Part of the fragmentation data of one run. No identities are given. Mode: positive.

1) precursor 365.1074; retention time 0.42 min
365.1053	100
203.0525	25
193.0020	11
247.0484	10
174.9911	10
185.0419	6
138.0550	3
236.8037	3
189.1545	2
249.7499	2

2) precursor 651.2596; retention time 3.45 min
577.1752	100
534.1578	61
549.1799	44
546.1550	15
518.1617	10
545.1486	6
517.1542	5
490.1658	5
643.6511	4
300.3332	4
119.0889	4
236.2677	4
221.9101	4
646.7234	4
335.9438	4
78.0453	3

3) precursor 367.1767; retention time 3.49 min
367.1717	100
269.1053	49
331.1579	19
349.1674	15
287.1178	11
255.0901	10
251.0941	9
241.1127	9
229.0744	9
213.0802	7
303.1268	6
292.1205	4
160.8400	4
127.8915	4

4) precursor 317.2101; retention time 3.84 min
317.2088	100
91.0544	12
299.2003	11
117.0692	8
187.1112	7
169.1007	7
79.0545	7
145.1007	6
157.1014	6
183.1175	6
97.0647	6
95.0849	5
141.0698	5
93.0696	5
215.1441	5
185.1311	5
105.0696	5
131.0851	5
147.0801	4
81.0698	4
129.0701	4
119.0855	4

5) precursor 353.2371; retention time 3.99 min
312.0630	100
335.1886	9
317.1785	7
335.2213	2

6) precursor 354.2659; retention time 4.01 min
150.0773	100
313.0657	31
354.2670	25
312.0633	5
111.9395	2
225.7469	2

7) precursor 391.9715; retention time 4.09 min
391.9711	100
149.0231	14
351.1467	11
150.0264	7
369.1579	6

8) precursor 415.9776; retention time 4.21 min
415.9777	100
261.0787	30
233.0833	21
288.0650	15
260.0699	11
168.0447	10
289.0731	7
397.9668	5
246.9240	3
204.0802	3
288.0920	2
261.0341	2
347.2484	2

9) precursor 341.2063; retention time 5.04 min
341.2068	100
323.1965	17
324.3250	12
86.0966	7
81.0698	7
93.0704	6
324.3615	6
284.9277	5
260.9235	4
259.2204	4

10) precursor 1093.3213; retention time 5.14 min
547.1640	100
519.1702	48
491.1748	26
546.1559	21
398.1418	6
397.1319	5
490.1668	5
518.1589	4
425.1306	3
517.1567	2

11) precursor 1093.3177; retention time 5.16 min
547.1641	100
519.1688	42
546.1552	22
491.1757	19
518.1615	4
303.9726	3
84.0230	3

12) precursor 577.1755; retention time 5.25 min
534.1574	100
549.1808	60
577.1756	58
546.1566	17
518.1623	11
490.1672	11
545.1512	10
517.1520	7
533.1496	4
489.1586	3
506.1632	3
529.1545	2

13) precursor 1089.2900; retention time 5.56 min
545.1492	100
489.1595	16
544.1414	10
528.1479	9
517.1544	7
488.1516	3
516.1494	3
499.1450	2

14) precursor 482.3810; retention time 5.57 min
395.3130	100
482.3811	31
379.3179	28

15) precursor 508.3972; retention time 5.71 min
421.3284	100
508.3963	33
405.3336	29

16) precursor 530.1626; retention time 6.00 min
530.1617	100
501.1577	20
502.1667	20
473.1656	6
474.1729	5
485.1631	4
397.1352	3
409.1333	2
425.1258	2
401.0258	2
174.1172	2
205.2525	2

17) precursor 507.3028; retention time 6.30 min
97.0285	100
507.3026	78
194.9997	29
237.0105	15
164.9893	6
104.9681	4
152.0572	4
138.9734	3
122.9786	2
218.9999	2

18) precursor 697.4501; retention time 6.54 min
697.4488	100
523.3235	19
415.1927	12
671.1531	4
174.9921	3

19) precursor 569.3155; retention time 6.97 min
569.3162	100
289.0014	19
216.9822	17
273.0079	9
95.0106	5
291.0187	5
176.1945	4
257.0308	3
176.2086	3

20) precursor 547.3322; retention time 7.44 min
111.0440	100
269.0363	90
194.9995	29
251.0256	21
547.3365	3
83.0492	3
341.0643	3
122.9780	3
519.1641	2
148.9950	2
252.0422	2
331.2278	2

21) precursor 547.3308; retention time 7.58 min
111.0441	100
269.0362	91
194.9995	32
251.0257	20
519.1634	6
195.0161	4
547.3323	4
466.9655	3
131.0492	3
103.9011	3
218.1106	3

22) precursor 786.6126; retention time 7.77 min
184.0733	100
699.5534	34
786.6242	23
86.0967	16
712.5815	7
757.0615	5
580.4686	5
124.9995	5
281.7088	5

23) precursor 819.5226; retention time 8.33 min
819.5204	100
347.2192	24
495.2936	14
565.3014	6
311.2588	5
808.8621	5
537.0223	4
339.1020	4
85.0288	4

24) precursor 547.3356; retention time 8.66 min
547.3375	100
269.0360	69
111.0439	59
194.9999	21
251.0251	12
268.0663	6
349.9827	6
471.8662	5
532.6602	5

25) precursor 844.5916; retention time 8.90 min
723.5161	100
347.2190	54
757.5237	21
727.5099	16
699.5134	12
459.2722	11
844.5846	10
387.2520	9
441.2617	7
723.3929	6
741.5128	5
377.3074	4
442.2306	4
658.9214	4
342.4166	3
589.7813	3
294.2958	3
94.8672	3
100.8514	3
140.0680	3
275.7891	3

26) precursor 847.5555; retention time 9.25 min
847.5540	100
347.2179	19
523.3204	14
256.0432	9
95.0855	7
699.9615	7
435.0914	7
565.3039	7
748.5342	7
134.8772	6
228.2477	6
85.0284	6
107.0350	6
213.1080	5

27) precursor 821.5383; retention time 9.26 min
821.5367	100
497.3091	29
803.5256	11
731.5380	8
565.2956	7
263.0938	7
701.5878	6
737.3922	6
313.2744	6
268.2499	6
191.1409	5

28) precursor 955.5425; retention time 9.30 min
555.1871	100
627.2084	71
513.1766	49
645.2194	39
572.1897	39
523.1581	38
677.2442	9
551.1926	5
573.1979	5
609.1978	5
595.1832	4
550.1835	4
567.1884	3
484.1388	3
513.2537	2

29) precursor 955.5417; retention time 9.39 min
555.1869	100
627.2088	97
513.1767	76
645.2186	66
572.1913	61
523.1541	39
677.2437	26
551.1917	13
609.1990	11
595.1828	6
550.1866	5
573.1979	5
484.1389	5
257.9215	5
198.7948	4
274.3281	4
101.8871	3
91.0197	3

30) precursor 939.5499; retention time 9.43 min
556.1954	100
629.2258	80
497.1822	14
569.2049	11
591.0100	4
504.7958	4

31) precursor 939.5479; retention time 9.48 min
556.1949	100
629.2243	71
497.1810	15
569.2024	7
587.2131	3
597.1988	3

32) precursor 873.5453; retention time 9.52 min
595.2439	100
563.2142	47
535.2314	41
519.2218	17
594.2498	9
535.1596	7
494.1798	6
538.6538	6
462.1871	5
676.4089	5
347.2793	4
393.7903	4
240.0927	4
97.1259	4
448.6679	4
264.2368	4

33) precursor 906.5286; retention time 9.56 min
628.2403	100
311.2587	21
495.1904	13
547.4720	9
81.0700	3
356.9350	2
165.0203	2
312.1522	2
348.6542	2

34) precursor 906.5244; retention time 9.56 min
628.2404	100
311.2584	21
495.1891	15
547.4684	10
285.2424	4
81.0700	3
337.2751	3
496.2006	2
91.8694	2
497.4483	2

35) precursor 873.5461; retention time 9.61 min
595.2446	100
535.2324	52
563.2121	38
873.5502	22
519.2251	16
594.2521	10
462.1978	5
490.1836	4
581.2325	3
551.2526	3
384.1925	3
158.9021	3
258.0874	2

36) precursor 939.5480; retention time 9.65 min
556.1948	100
629.2241	59
497.1810	17
569.2026	7
661.2493	5
597.2054	2

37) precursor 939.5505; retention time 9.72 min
556.1949	100
629.2249	75
497.1810	19
661.2498	6
569.2022	6
585.2472	3
597.1974	2

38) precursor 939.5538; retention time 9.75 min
556.1956	100
629.2250	71
497.1807	15
661.2461	6
569.2053	5
300.9905	3
541.5881	3
355.8884	2

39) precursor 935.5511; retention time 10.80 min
615.2430	100
583.2181	18
893.5369	17
527.2285	17
555.2244	13
587.2498	10
542.2137	9
370.1674	6
323.0668	6
296.1526	5

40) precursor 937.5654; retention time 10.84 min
617.2598	100
529.2427	19
585.2354	15
895.5552	9
557.2389	8
297.1593	6
589.2618	5
298.1690	5
616.2456	5
544.2341	4
599.2369	4
216.0174	3
513.2472	3
185.9897	3
619.6122	3
682.4193	3
382.6827	3

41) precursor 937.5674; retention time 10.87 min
617.2599	100
529.2453	20
585.2339	13
895.5560	13
557.2385	12
589.2637	7
297.1588	7
544.2307	5
298.1663	4
282.1367	4
513.2484	3
485.2530	3
602.2327	3
601.2278	3
659.2700	2
543.2242	2
599.2483	2
616.2544	2

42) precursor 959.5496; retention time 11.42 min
621.2308	100
545.2158	48
649.2225	35
927.5198	30
577.2416	25
527.2007	10
382.1131	7
933.8587	6
396.4835	6
954.8691	5
554.1889	5
349.0722	5
277.1620	5
351.7993	5

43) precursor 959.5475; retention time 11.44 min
621.2316	100
545.2142	52
649.2245	38
927.5237	27
577.2416	17
527.2039	14
91.8692	6
533.1784	5
330.7441	5
917.8046	5
309.0837	5
489.1899	4
91.8640	4
146.1506	4

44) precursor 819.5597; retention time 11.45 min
819.5616	100
537.3011	29
91.8666	11
550.9625	7
128.9261	6
266.2002	6

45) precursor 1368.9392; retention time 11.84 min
495.2658	100
663.4521	96
607.3906	66
439.2034	64
551.3258	61
383.1396	23
327.0773	9
478.5601	7
251.9116	6
556.5048	6
861.1767	6
800.3994	6

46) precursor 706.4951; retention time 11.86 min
495.2654	100
607.3902	54
551.3281	52
439.2029	52
663.4524	35
383.1404	25
327.0774	10

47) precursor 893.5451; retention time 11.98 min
539.2411	100
615.2404	47
614.2375	21
482.1896	20
481.1865	13
893.5477	7
555.2225	6
583.2184	3
510.2063	3

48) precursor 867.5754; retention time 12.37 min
867.5745	100
595.3268	96
577.3196	77
594.3190	51
551.3021	48
507.2754	22
521.2913	16
523.3099	14
549.3203	12
489.2597	8
767.6611	7
480.3807	7
533.8510	7

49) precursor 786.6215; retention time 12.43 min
699.5524	100
786.6212	70
712.5814	18
417.2984	10
85.0285	9
113.0594	6
528.2598	4
558.8451	4
239.0858	4
442.9342	4

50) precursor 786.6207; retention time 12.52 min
699.5522	100
786.6195	72
712.5808	18
417.2985	14
679.2916	6
395.3156	6
764.7039	6
219.9602	5
147.0678	5

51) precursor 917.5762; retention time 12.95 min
579.2597	100
639.2803	78
917.5728	38
638.2721	23
521.2169	19
607.2590	12
581.2358	9
91.8664	8
623.2428	6
579.3506	5
505.2212	4
551.2635	4
565.2372	4
479.2020	3
506.2359	3
385.7832	3
97.1004	2

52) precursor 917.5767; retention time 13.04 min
579.2598	100
639.2808	86
917.5756	44
638.2712	22
521.2169	19
607.2568	11
581.2377	9
623.2473	6
91.8674	4
506.2318	4
505.2219	4
479.2026	3
465.2261	3
859.5228	2
678.0575	2
537.2481	2
565.3820	2

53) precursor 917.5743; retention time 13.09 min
579.2587	100
639.2799	75
917.5684	37
638.2753	19
521.2145	19
607.2570	13
581.2358	8
506.2234	7
480.3395	7
537.2479	6

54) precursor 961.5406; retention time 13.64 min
539.2421	100
561.2228	19
893.5496	12
619.2308	6

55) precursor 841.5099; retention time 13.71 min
615.4976	100
841.5063	13
353.2646	11
377.2652	10
356.7755	6
313.2730	6

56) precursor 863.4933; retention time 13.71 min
863.4928	100
583.2534	44
329.0262	23
607.2535	22
270.9852	13
91.8671	10
793.3442	6
445.2359	5
575.9907	5
231.7752	4
134.8619	4

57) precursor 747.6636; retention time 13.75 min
747.6588	100
406.3310	48
116.0706	16
465.4022	10
309.8999	8
366.0525	7

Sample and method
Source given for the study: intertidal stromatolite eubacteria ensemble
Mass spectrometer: Q Exactive
Preparation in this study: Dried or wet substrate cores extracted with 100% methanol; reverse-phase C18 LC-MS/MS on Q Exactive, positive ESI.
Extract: methanol (100%)
Setting: Middle of pool
Core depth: middle
Time: day 2
Method: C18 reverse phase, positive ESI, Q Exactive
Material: stromatolite substrate core
Study: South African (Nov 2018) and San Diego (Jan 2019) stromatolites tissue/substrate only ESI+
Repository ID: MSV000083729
